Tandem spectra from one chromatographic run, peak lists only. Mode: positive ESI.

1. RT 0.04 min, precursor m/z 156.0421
72.9378 377
73.9382 28
74.0971 145
90.9482 155
108.9587 36
113.9640 506
114.9652 24
115.9641 42
130.0633 131
131.9744 325
132.9754 24
133.9755 28
156.0421 999

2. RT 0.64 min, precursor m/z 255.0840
70.0661 95
81.0340 62
84.0813 109
112.0506 59
113.1265 45
148.1121 53
191.1186 64
195.1130 56
196.0971 149
255.0834 999

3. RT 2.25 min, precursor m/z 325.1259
110.8549 56
318.1105 57
325.1260 999

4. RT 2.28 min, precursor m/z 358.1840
51.8992 45
72.0815 156
87.0444 78
89.0601 75
114.9898 52
124.0093 60
130.1060 61
309.1592 58
335.6640 57
358.1836 999

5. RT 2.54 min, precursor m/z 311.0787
55.0258 17
65.8972 17
70.0656 19
70.9266 19
81.0704 21
94.9252 23
115.8379 22
116.0710 31
134.8793 22
143.1134 19
293.1365 47
311.0788 999

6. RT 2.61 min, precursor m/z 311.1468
84.0813 76
88.9700 55
143.1525 70
173.0608 55
239.8728 71
252.1695 112
293.1365 107
298.0879 62
311.1463 999

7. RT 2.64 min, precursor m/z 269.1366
97.8638 48
145.1011 72
220.9510 58
251.1801 65
269.1356 999

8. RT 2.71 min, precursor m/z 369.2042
114.0476 44
121.0399 201
136.9659 45
139.0502 999
176.8493 45
195.1385 52
241.1079 59
273.8572 50
316.1439 52
351.1908 102
353.9172 46

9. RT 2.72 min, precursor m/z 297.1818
71.0862 49
81.0706 62
121.0398 101
139.0502 999
297.1816 551

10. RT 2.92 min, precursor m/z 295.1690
119.0858 51
181.1009 82
193.1012 54
195.1170 43
207.1161 119
209.1323 125
220.1243 50
221.1315 50
234.1396 59
249.1637 999
250.1683 137
267.1381 140
295.1734 584

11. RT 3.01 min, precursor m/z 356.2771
59.8945 46
86.0971 72
246.8327 59
338.1688 68
339.1257 61
340.7767 71
344.0898 73
356.2771 999

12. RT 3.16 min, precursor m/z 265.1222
55.0550 62
69.0711 49
91.0548 45
95.0858 41
101.0599 101
105.0704 89
107.0494 999
121.0649 251
121.1021 47
126.0916 48
131.0855 62
133.0648 416
140.0708 43
145.0648 62
145.1008 42
147.0804 57
157.0645 65
159.0801 44
165.1389 105
171.0803 141
181.1018 41
187.1478 51
193.1016 41
207.1168 64
208.1236 96
210.0683 74
223.0743 59
229.1579 49
232.1248 43
237.0913 66
247.1697 67
250.0985 87
265.1251 546

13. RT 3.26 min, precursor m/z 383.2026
114.8514 27
121.0400 62
139.0504 125
180.1019 50
215.1794 40
236.0586 75
254.0696 158
272.0783 28
274.3354 28
283.1671 56
343.1328 42
361.1425 115
363.8913 34
365.1953 51
379.1541 52
383.2039 999

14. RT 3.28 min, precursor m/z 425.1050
236.0589 209
254.0697 999
272.0799 155
343.1324 263
361.1430 931
362.1462 74
379.1547 514
384.1591 83

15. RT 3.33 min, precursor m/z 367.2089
55.0550 49
68.0911 51
79.9408 52
84.0811 64
85.0290 73
95.0860 80
134.1374 65
267.1749 97
274.7242 60
303.1961 100
331.1933 127
349.1999 151
367.2096 999

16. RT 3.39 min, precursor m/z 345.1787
70.0659 108
178.0846 86
190.0836 244
202.0838 127
299.1642 48
327.1671 999
328.1704 88
345.1773 751

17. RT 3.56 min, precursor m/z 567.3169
83.0862 63
98.0604 49
124.0762 40
126.0919 72
166.0859 242
178.0858 53
180.1015 186
345.1804 999
346.1836 80
442.2328 507
443.2372 94
470.2663 238
471.2644 50
567.3162 462

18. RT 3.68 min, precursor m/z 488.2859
110.0717 84
178.0974 226
180.1019 41
184.1080 58
196.1080 999
488.2878 220

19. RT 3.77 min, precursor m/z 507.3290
109.1012 23
144.0808 73
180.1017 206
303.1700 40
507.3287 999

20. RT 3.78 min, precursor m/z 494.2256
146.0574 54
147.0656 90
184.0726 46
202.0838 999
203.0868 51
313.1530 48
325.1513 112
369.1426 86
494.2259 745

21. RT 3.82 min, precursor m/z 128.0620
55.0550 65
60.9313 39
71.0499 38
82.0657 153
83.0496 52
86.9561 47
89.1136 44
100.0245 47
109.1010 46
123.9663 63
128.0623 999

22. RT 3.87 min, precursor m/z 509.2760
144.0807 314
168.1018 133
180.1017 999
181.1048 47
217.0970 101
293.1854 52
305.1862 43

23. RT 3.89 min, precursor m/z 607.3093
62.0714 58
134.0968 83
140.0682 139
177.9947 73
180.1017 999
241.0013 75
247.8079 68
249.1191 89
257.1644 808
297.1229 249
301.1549 104
303.1694 328
346.3840 73
436.6929 80
464.2159 263
538.9744 95

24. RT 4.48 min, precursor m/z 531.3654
62.0733 39
65.9504 39
70.9397 38
180.8155 49
292.0575 65
345.2393 48
363.2487 86
387.1485 54
413.8901 54
531.3700 999

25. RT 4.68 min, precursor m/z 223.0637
56.9656 84
67.0547 68
81.0703 83
91.0580 115
93.0701 122
102.9929 67
181.1006 93
214.1104 123
223.0631 999

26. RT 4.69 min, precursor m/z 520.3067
121.0286 58
124.0849 57
144.8614 57
331.1057 161
351.1903 58
351.7606 62
383.1490 92
433.3001 58
520.3050 999

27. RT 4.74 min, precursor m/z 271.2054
69.0707 57
81.0705 100
85.0654 42
91.0544 60
93.0703 131
95.0860 158
105.0703 53
107.0859 128
109.1016 109
119.0859 51
121.1014 113
131.0850 43
133.1012 96
135.1167 54
145.1014 82
147.1172 73
157.1011 76
159.1176 105
161.1329 64
163.1111 65
171.1168 120
173.1322 123
177.1273 118
183.0809 67
183.1162 104
185.1321 81
197.1328 84
198.1353 51
211.0760 79
213.1634 146
225.1637 67
253.1953 350
271.2092 999

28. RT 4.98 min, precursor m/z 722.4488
168.1020 67
180.1017 999
288.1584 63
305.1843 279
430.2695 309
572.4136 43

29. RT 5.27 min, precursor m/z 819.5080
152.8096 50
429.2300 169
447.2414 999
448.2464 110
470.2558 84
478.7378 45
532.5895 45

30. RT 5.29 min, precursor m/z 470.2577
95.0858 44
109.1018 48
121.1013 49
145.1010 41
180.1020 164
429.2306 175
447.2417 999
448.2451 89

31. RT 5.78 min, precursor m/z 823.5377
102.8731 63
146.0365 61
162.8121 80
212.7681 72
228.8213 77
392.3069 82
413.2381 339
414.2355 102
431.2489 463
447.2410 240
448.2459 247
449.2562 999
467.2662 211
624.4866 77
652.7985 76
680.9813 87
695.0217 87

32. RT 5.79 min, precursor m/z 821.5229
236.9691 55
429.2278 239
430.2329 84
447.1792 66
447.2420 999
448.2449 131
465.2558 67
555.1764 56

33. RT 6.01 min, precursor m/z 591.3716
89.9025 45
91.8877 47
164.8487 46
277.0893 999
316.1702 52
473.3336 54
591.3724 707

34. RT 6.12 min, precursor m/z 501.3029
187.1127 17
297.7745 16
417.1972 20
501.3026 999

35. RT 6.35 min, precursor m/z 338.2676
55.9728 57
81.0704 113
93.0703 84
95.0859 161
109.1012 120
119.0851 85
121.1015 132
135.1170 75
145.1020 81
149.1328 77
174.0778 69
209.1322 111
227.1429 96
260.2086 71
294.2280 72
309.2564 87
319.2406 93
321.2592 83
338.2653 999

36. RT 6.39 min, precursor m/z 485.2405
80.9484 999
427.2818 666
428.2856 79
485.2408 160

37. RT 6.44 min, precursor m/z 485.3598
74.9763 28
77.8701 25
80.9484 198
102.0244 27
117.0033 25
374.8880 26
380.7306 32
427.2834 89
445.3235 28
485.3620 999

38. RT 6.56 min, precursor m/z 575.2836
93.8901 25
131.9824 31
142.9384 62
162.0851 25
239.0863 57
268.0737 27
361.6908 27
363.0114 25
401.9657 26
455.3327 163
456.8205 31
529.8130 36
575.2831 999

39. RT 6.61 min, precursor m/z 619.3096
69.8828 57
140.0680 151
160.9403 59
235.8831 67
239.0842 91
261.1957 66
265.1034 72
341.6759 64
499.3576 224
610.8574 74
619.3089 999

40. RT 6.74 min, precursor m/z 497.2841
90.9771 966
282.3155 63
291.3634 48
345.2389 96
429.2976 999
430.2989 71
433.2649 56
456.2727 60

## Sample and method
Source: Rattus norvegicus
Instrument: Q Exactive
Sample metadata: latitude and longitude as deposited: 42.06 N, 87.67 W; method: C18 reverse phase, positive mode, Q Exactive; time: time point 2; material: feces; extract: methanol-water methanol-water (1:1); strain: Sprague Dawley; treatment: control diet
Project: ONR Primary - Stool and Plasma
Tags: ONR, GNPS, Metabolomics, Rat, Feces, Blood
